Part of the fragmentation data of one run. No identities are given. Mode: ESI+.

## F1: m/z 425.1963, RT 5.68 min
57.0712:107 85.0617:117 105.0698:43 189.0956:78 220.0890:84 231.0790:140 232.0879:86 245.0913:44 248.0817:200 260.0815:68 261.0961:68 263.1052:194 276.0779:164 277.0720:71 277.0896:94 290.0911:144 291.1009:396 291.1189:133 293.0867:169 308.1064:99 320.1084:101 323.1293:999 425.1918:523

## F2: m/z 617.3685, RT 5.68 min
277.1818:82 303.1575:999

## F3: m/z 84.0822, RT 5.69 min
41.0423:146 42.0369:999 43.0573:118

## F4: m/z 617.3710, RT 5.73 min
123.0795:80 179.0694:48 274.2726:625 277.1852:179 279.1204:180 303.1585:999 321.1572:193 617.3645:669

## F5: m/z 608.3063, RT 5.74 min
203.0590:156 203.0771:78 231.0602:83 274.2740:476 275.2873:182 334.2284:300 341.0972:303 355.1220:541 373.1283:999 407.1438:166 457.1878:468 573.3280:131

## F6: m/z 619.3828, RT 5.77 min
123.0444:74 163.0762:85 167.0343:122 175.0426:47 177.0520:49 189.0558:170 203.1113:81 207.0633:60 259.1694:62 261.1890:120 269.1562:63 274.2726:179 275.2815:64 277.1760:74 279.1697:55 279.1942:45 287.1661:254 297.2014:49 305.1765:999 323.1862:195 601.3899:88

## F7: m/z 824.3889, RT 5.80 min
69.0354:109 155.0713:344 173.0800:56 241.1073:137 259.1180:116 273.1384:40 274.2733:109 291.1419:60 327.1510:113 345.1463:75 345.1608:53 359.1732:64 377.1815:104 431.1971:71 449.1870:19 463.2195:49 517.2225:97 635.2775:47 721.3002:41 721.3257:82 747.4064:24 770.4606:24 771.4390:18 778.3649:24 807.3439:22 807.3765:112 807.4079:40 824.3893:999

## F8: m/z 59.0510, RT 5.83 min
42.0137:80 43.0206:999 44.0309:42 59.0501:65

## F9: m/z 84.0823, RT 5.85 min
41.0430:126 42.0372:999 43.0568:127

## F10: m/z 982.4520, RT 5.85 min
69.0370:45 88.0756:44 155.0705:229 173.0813:27 241.1132:68 242.2478:84 277.1248:45 327.1506:36 327.1623:61 345.1597:37 431.1740:42 449.2099:57 499.2252:15 517.2151:46 517.2399:46 603.2648:50 689.2882:53 689.3049:53 879.3902:209 965.4848:63 982.4448:999

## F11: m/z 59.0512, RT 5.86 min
41.0409:52 42.0135:133 43.0209:999 44.0289:49 59.0479:110

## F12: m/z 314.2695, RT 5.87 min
55.0566:284 67.0563:529 69.0743:338 79.0539:319 81.0706:858 83.0483:327 85.0646:265 91.0542:251 93.0699:529 95.0868:999 97.0648:189 105.0692:709 107.0864:740 109.1002:745 119.0837:261 121.1022:235 123.1185:265 135.0810:222 147.1156:638 163.1382:183 177.1600:509 184.1733:260 209.1499:277 243.2081:298 261.2131:193 261.2287:464 279.2333:320 296.2618:618

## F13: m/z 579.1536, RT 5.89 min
81.0678:60 246.0930:26 274.0850:138 290.2659:57 372.1234:96 389.1181:98 389.1346:557 489.1514:74 507.1768:281 535.1495:270 579.1525:999

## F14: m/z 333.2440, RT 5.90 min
79.0543:561 81.0697:568 84.9585:582 88.0800:592 123.0786:233 140.9180:999 149.0682:771 210.2187:305 242.2450:655 242.2593:327

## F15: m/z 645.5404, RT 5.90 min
88.0760:70 242.2489:167 286.2874:47 334.2359:137 334.2950:999 335.3033:78

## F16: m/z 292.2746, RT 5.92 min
56.0516:34 74.0619:28 88.0773:171 89.0795:82 90.0816:44 118.0885:27 119.0888:40 151.1083:25 242.2419:94 243.2479:93 244.2549:559 272.2456:25 275.2153:51 292.2761:999

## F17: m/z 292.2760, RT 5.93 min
56.0504:31 74.0612:22 88.0777:134 89.0805:69 90.0823:57 118.0832:46 119.0908:25 120.0913:36 242.2456:90 243.2514:127 244.2535:532 274.2682:53 275.1978:23 292.2746:999

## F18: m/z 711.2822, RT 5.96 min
119.0870:23 242.2529:12 281.0981:65 281.1157:13 290.2660:88 291.2687:20 338.1383:52 339.2501:14 339.2647:14 367.1398:143 395.1688:15 396.1849:31 415.1997:26 416.2094:32 421.2224:16 453.1683:69 453.1865:25 539.1914:33 539.2092:24 625.2482:52 625.2712:13 651.2296:13 675.3463:34 675.4417:27 676.3524:27 676.4111:13 693.3973:78 711.2798:999

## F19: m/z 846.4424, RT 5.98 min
119.0859:242 135.0806:71 281.1393:87 415.2112:999 432.2377:240

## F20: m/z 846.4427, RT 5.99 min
119.0857:240 135.0807:100 281.1394:134 415.2112:999 432.2391:248

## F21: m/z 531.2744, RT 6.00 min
119.0861:999 133.0653:123 263.1279:89 531.2758:172

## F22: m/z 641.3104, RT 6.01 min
119.0857:391 144.0250:67 160.0447:69 161.0974:41 166.0377:229 185.0070:42 185.0174:45 211.0632:65 227.0816:61 233.0738:472 245.0360:54 257.0356:112 273.0294:57 300.1107:879 319.0920:45 367.1454:866 391.1034:102 434.1822:999 434.6813:324 453.1556:272 513.1774:65 525.1755:113

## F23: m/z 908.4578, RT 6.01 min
80.0505:231 119.0850:125 281.1402:48 415.2104:561 494.2522:999

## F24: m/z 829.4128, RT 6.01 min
119.0858:699 133.0653:130 279.1141:41 281.1366:143 397.1933:140 397.2041:164 411.1763:87 415.2069:795 516.1544:236 531.2690:999

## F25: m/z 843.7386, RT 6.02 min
119.0858:999 309.1399:483 415.2019:746 415.2234:559 453.1483:585 453.1724:195

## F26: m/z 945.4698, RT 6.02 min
119.0855:140 263.1277:54 397.2073:67 411.1810:84 437.1942:999 531.2709:685

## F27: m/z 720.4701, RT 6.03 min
119.0858:510 135.0814:97 277.1103:56 281.1372:75 306.2531:362 415.1813:205 415.2148:999 432.2379:395 437.1860:164 438.1877:94 453.1498:95 453.1709:48 504.1105:75

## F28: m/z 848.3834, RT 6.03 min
119.0864:409 120.0897:164 135.0808:113 136.0851:42 281.1386:83 282.1412:67 415.2115:713 416.2158:999 417.2188:627 432.2357:146 433.2408:234 434.1847:56 434.2420:160

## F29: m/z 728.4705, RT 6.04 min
95.0857:49 119.0866:540 127.1084:69 135.0794:59 161.1354:45 200.1667:56 230.1855:47 233.2280:47 243.2078:130 261.2215:163 278.2514:117 279.2335:554 281.1413:40 296.2596:999 314.2695:680 415.2110:330 430.3199:109 437.1862:73 728.4686:47

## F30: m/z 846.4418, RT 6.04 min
119.0861:234 135.0813:75 281.1392:97 415.2106:999 432.2378:243

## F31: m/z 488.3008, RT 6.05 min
74.0989:999 81.0747:41 107.0853:141 107.0991:47 119.0847:349 133.0677:79 135.0826:80 488.3061:152

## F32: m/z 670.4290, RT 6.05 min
107.0870:55 119.0855:744 133.0677:92 135.0786:247 147.0605:65 239.1515:41 256.2073:85 256.2331:234 259.0616:43 281.1366:89 397.2006:106 415.2093:999 437.1973:83 453.1650:113 499.1452:104 499.1629:384 499.1821:178 506.3584:90

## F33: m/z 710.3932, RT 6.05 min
119.0854:166 119.0920:24 135.0867:25 147.0648:40 295.2463:75 393.2456:65 415.1912:44 415.2195:344 437.1869:46 437.2030:34 692.4113:229 710.3901:999

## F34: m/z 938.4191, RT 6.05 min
69.0349:46 69.0456:13 155.0700:278 173.0819:28 215.0945:115 241.1060:54 259.1224:25 301.1270:193 327.1461:49 345.1562:78 387.1730:64 415.2039:43 417.2177:24 431.1896:24 432.2328:32 437.1957:24 473.2008:84 499.2256:39 559.2282:18 559.2449:14 603.2571:14 603.2744:19 710.3738:77 861.3875:23 921.3655:47 938.4233:999

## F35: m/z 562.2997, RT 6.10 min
173.0769:82 231.0823:41 263.1046:91 291.1047:170 323.1303:999 425.1976:291

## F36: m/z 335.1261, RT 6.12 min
80.0481:436 105.0663:999

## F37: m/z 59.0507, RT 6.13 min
41.0425:101 42.0141:120 43.0225:999 44.0298:53 59.0524:177

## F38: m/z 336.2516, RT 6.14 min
91.0568:46 336.2528:999

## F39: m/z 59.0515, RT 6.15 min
41.0420:61 42.0155:192 43.0215:999 53.0057:65 54.0143:41 59.0516:125

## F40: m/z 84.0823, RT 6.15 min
41.0428:272 42.0372:999 43.0568:154 57.9364:41

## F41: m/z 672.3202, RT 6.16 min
121.0660:59 155.0692:89 159.0733:90 181.0803:72 195.1087:198 294.1764:183 295.1853:244 407.2667:161 408.2631:180 408.2931:108 507.3441:720 580.2700:128 608.4058:175 654.4025:999 655.2752:136

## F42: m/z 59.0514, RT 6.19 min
41.0398:62 42.0135:168 43.0208:999 44.0286:74 59.0481:47

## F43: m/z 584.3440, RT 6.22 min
83.0498:97 86.0959:197 130.0632:242 132.0784:183 141.1001:189 159.0898:999 159.0990:200 170.0587:311 200.1440:75 214.1009:465 227.1563:599 253.1718:505 254.2549:422 255.1476:169 272.1793:612 300.1720:642 340.2367:98 569.3471:505 584.3473:960

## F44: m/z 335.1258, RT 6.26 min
121.0671:40 335.1291:999

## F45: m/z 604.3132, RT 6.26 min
145.1027:82 292.2281:272 319.1004:122 336.2374:167 336.2556:83 351.1239:128 368.1219:218 383.1450:999 383.1635:512 485.2019:100 485.2183:772 485.2447:50

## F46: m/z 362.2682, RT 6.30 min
67.0536:330 81.0684:363 83.0502:123 95.0827:197 111.0430:567 119.0865:587 135.1162:156 155.0710:333 161.1309:512 173.0827:702 345.1524:999

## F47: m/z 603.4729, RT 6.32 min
277.2174:338 294.2410:999 332.2242:82 335.1177:41 557.3229:426

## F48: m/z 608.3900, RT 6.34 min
67.0574:62 109.0671:59 114.0975:40 119.0859:123 147.1164:91 151.1091:185 175.0762:671 187.0778:231 188.0822:155 203.1809:241 243.2104:410 261.2193:486 277.2156:375 278.2527:999 289.1466:192 294.2535:193 295.2392:65 295.2513:129 330.1502:136 355.1125:106 555.3596:177 608.3936:370

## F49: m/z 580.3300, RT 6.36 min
46.0726:75 292.2230:375 509.3337:743 517.2521:999 545.3082:257 580.3376:926

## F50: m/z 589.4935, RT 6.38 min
259.2081:202 277.2103:185 277.2274:46 294.2450:999 318.2320:199

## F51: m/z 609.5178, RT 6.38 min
81.0717:68 121.0975:165 123.1163:42 182.1539:152 194.1548:52 205.1656:215 243.2078:59 244.2144:117 261.2121:182 278.2487:999 279.2261:564 279.2520:439 296.2532:420 296.2670:65 316.2229:998 338.2739:138 355.0678:742

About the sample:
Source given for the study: unidentified soil organisms
MS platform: TripleTOF 5600
Method: positive mode, TripleTOF 5600
Material: soil
Data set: Nitrogen deposition soil samples
